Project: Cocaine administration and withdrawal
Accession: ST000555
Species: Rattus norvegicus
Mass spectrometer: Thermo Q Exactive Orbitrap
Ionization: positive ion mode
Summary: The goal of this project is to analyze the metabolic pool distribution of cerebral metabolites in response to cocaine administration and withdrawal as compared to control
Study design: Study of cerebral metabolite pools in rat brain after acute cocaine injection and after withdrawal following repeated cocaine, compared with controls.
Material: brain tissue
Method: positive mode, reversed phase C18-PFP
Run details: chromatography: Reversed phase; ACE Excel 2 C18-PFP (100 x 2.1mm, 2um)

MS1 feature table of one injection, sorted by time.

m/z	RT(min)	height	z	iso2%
936.2	4.40	3.6e4	-	-
454.4	4.41	1.3e5	1	12
987.5	4.41	7.6e4	-	-
989.6	4.41	6.0e4	-	-
929.7	4.41	5.2e4	-	-
452.4	4.41	5.2e4	-	-
464.1	4.41	4.6e4	-	-
347.1	4.41	4.4e4	-	-
613.0	4.41	3.7e4	-	-
478.2	4.41	3.4e4	-	-
914.6	4.42	1.3e5	1	-
976.5	4.42	1.0e5	1	-
463.1	4.42	9.1e4	-	-
909.1	4.42	8.7e4	1	-
605.5	4.42	7.2e4	-	-
916.6	4.42	5.6e4	1	-
606.5	4.42	5.0e4	-	-
599.7	4.42	4.8e4	-	-
933.8	4.42	4.8e4	-	-
923.0	4.42	4.2e4	-	-
626.0	4.43	1.1e5	-	-
981.9	4.43	7.8e4	-	-
930.4	4.43	5.0e4	-	-
991.1	4.43	4.7e4	1	-
929.4	4.43	4.4e4	-	-
746.2	4.43	3.4e4	-	-
625.8	4.43	1.4e5	-	-
475.3	4.43	6.8e4	-	-
620.1	4.43	4.9e4	1	-
997.0	4.43	4.5e4	1	-
627.5	4.43	4.4e4	-	-
485.0	4.45	1.5e5	-	-
486.3	4.45	9.2e4	-	-
220.1	4.45	6.5e4	-	-
634.8	4.45	5.6e4	-	-
472.3	4.45	4.3e4	-	-
480.5	4.45	3.5e4	-	-
983.5	4.46	6.6e4	-	-
487.4	4.46	4.9e4	-	-
840.1	4.46	4.5e4	-	-
